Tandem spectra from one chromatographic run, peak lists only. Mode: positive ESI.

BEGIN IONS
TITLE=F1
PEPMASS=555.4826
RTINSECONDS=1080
223.022 24
259.018 27
336.178 28
379.078 33
383.147 55
449.024 24
464.090 26
467.244 33
474.260 36
495.241 45
498.282 31
508.186 31
511.209 100
519.892 38
532.222 24
536.370 42
537.245 39
538.229 26
539.310 38
543.022 25
544.223 25
551.004 25
END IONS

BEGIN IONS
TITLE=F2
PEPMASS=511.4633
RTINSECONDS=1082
283.176 65
303.077 71
406.953 75
418.223 58
420.279 94
423.087 88
450.286 79
461.771 59
467.122 100
468.271 97
469.276 56
471.296 51
487.242 72
488.276 73
488.921 78
489.252 55
491.444 54
491.812 72
495.041 69
498.868 54
503.586 96
508.090 56
END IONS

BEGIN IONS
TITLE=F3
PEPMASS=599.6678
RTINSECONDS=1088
265.178 37
339.291 60
415.207 35
463.525 42
467.201 42
493.163 40
498.241 41
527.398 46
543.393 100
545.448 94
555.250 82
556.464 39
557.861 33
568.790 56
575.745 36
576.531 51
577.281 33
580.550 42
581.159 34
581.549 77
582.365 35
583.502 40
END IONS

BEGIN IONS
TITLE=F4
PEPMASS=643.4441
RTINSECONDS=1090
334.116 43
471.147 42
484.893 40
498.836 47
556.560 71
562.234 51
566.524 73
591.055 57
599.246 70
602.559 53
607.476 51
615.434 50
621.135 91
622.907 43
623.662 100
624.917 70
625.839 39
626.813 46
627.208 40
632.647 55
633.797 65
639.668 39
END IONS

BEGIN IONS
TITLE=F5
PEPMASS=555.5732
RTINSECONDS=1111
223.047 33
235.232 34
331.143 38
362.853 56
405.069 37
455.247 100
456.686 36
508.820 47
511.209 79
512.156 31
513.303 30
524.235 43
531.052 32
532.740 55
533.549 45
534.201 41
535.967 30
536.179 38
536.667 30
546.366 31
551.952 38
552.883 34
END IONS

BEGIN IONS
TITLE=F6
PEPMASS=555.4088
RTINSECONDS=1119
361.184 30
393.207 23
421.211 27
455.208 45
473.299 27
490.496 23
492.788 24
493.195 41
494.289 37
496.216 25
506.711 29
509.690 35
510.094 29
510.684 38
511.191 100
530.127 25
531.245 37
535.308 27
538.506 73
552.735 28
553.145 43
553.676 34
END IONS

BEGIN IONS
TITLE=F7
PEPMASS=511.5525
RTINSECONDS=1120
441.748 42
453.126 46
463.812 30
465.976 27
467.191 100
483.664 47
484.893 31
485.916 28
488.415 26
488.867 27
489.080 25
490.017 25
490.961 44
491.546 47
491.957 27
492.337 62
494.266 30
494.603 55
495.245 25
506.415 36
506.995 51
509.705 50
END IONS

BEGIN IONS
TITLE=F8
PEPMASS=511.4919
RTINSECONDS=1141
335.085 38
413.180 31
423.138 32
438.015 60
447.170 31
452.323 28
467.177 100
468.222 31
476.899 31
484.673 38
486.387 54
488.235 43
489.370 38
490.118 50
491.773 51
492.143 33
493.902 30
495.874 45
504.574 33
505.190 34
506.203 77
508.875 35
END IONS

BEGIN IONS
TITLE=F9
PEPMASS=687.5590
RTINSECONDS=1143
345.053 48
488.929 43
495.803 43
504.929 57
505.491 39
579.304 50
598.585 21
599.147 23
625.271 28
629.491 77
640.974 50
641.490 56
644.272 21
645.803 42
646.803 31
657.741 28
659.527 28
661.105 70
664.031 66
668.678 57
669.301 100
670.514 39
END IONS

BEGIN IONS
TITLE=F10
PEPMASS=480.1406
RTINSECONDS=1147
240.077 4
266.128 3
279.181 3
378.203 4
396.228 4
398.222 9
399.257 4
401.309 4
408.278 2
416.235 8
417.171 2
424.250 6
426.276 18
427.290 5
442.220 16
443.226 5
444.231 53
445.206 16
460.227 35
461.271 12
462.232 100
463.231 28
END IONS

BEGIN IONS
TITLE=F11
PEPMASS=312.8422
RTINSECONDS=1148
109.091 66
123.085 66
125.053 20
137.158 38
155.022 23
165.053 18
173.084 22
192.053 27
195.068 35
202.241 24
219.140 24
223.147 38
231.053 26
237.237 18
238.991 16
257.193 100
278.116 33
278.332 16
289.746 38
293.161 21
296.108 26
310.147 16
END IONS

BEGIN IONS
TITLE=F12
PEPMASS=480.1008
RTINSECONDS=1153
240.191 4
250.048 4
277.124 3
278.095 4
279.169 3
334.167 3
379.232 4
398.201 13
414.330 6
416.273 8
417.361 4
424.200 4
426.247 19
427.270 5
442.253 16
443.211 5
444.212 58
445.242 14
460.245 56
461.241 17
462.201 100
463.176 27
END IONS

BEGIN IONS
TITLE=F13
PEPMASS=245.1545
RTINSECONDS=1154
120.150 100
121.022 9
130.897 9
155.146 5
161.028 5
163.178 4
172.053 13
173.087 14
179.021 6
185.053 9
187.047 15
189.205 13
196.116 12
200.008 14
200.978 22
202.896 6
204.928 5
214.902 27
215.111 24
217.050 71
220.872 8
224.962 18
END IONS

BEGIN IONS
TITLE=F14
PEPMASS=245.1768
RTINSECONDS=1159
109.046 13
120.075 91
133.086 16
134.084 10
170.918 23
172.059 15
173.070 62
175.162 22
177.960 9
184.897 14
186.073 16
202.116 9
209.140 20
215.082 37
217.056 100
220.834 16
221.928 13
222.153 14
225.133 16
226.967 10
235.834 16
242.898 11
END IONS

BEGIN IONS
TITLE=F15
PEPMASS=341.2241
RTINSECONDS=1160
178.147 80
190.240 27
193.175 62
203.178 35
219.178 43
227.178 30
243.122 71
252.834 28
265.265 42
266.120 27
282.242 34
285.133 41
294.793 100
295.182 36
295.865 45
304.355 40
316.784 55
321.139 36
321.710 76
322.242 37
323.175 68
336.741 26
END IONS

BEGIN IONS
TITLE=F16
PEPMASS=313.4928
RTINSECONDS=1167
109.042 56
110.052 20
123.118 56
124.145 12
151.121 56
163.211 46
172.959 11
198.991 34
202.178 28
223.082 11
286.990 9
290.779 36
291.026 19
295.209 30
298.834 31
300.335 69
300.854 77
303.741 72
305.272 54
308.336 100
309.803 40
311.713 56
END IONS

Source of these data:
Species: Fungi
Mass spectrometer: amaZon X
Study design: Crude extracts of many fungal strains isolated from plant root endosphere were profiled by UPLC-ESI-MS/MS for chemotaxonomy. Each run is a different strain in pure culture.
Preparation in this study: Crude extracts of fungal strains in pure culture analysed by UPLC-ESI-MS/MS on an amaZon X ion trap.
Method: UPLC-ESI-MS/MS, amaZon X
Setting: root endosphere isolate
Material: crude extract of pure fungal culture
Project: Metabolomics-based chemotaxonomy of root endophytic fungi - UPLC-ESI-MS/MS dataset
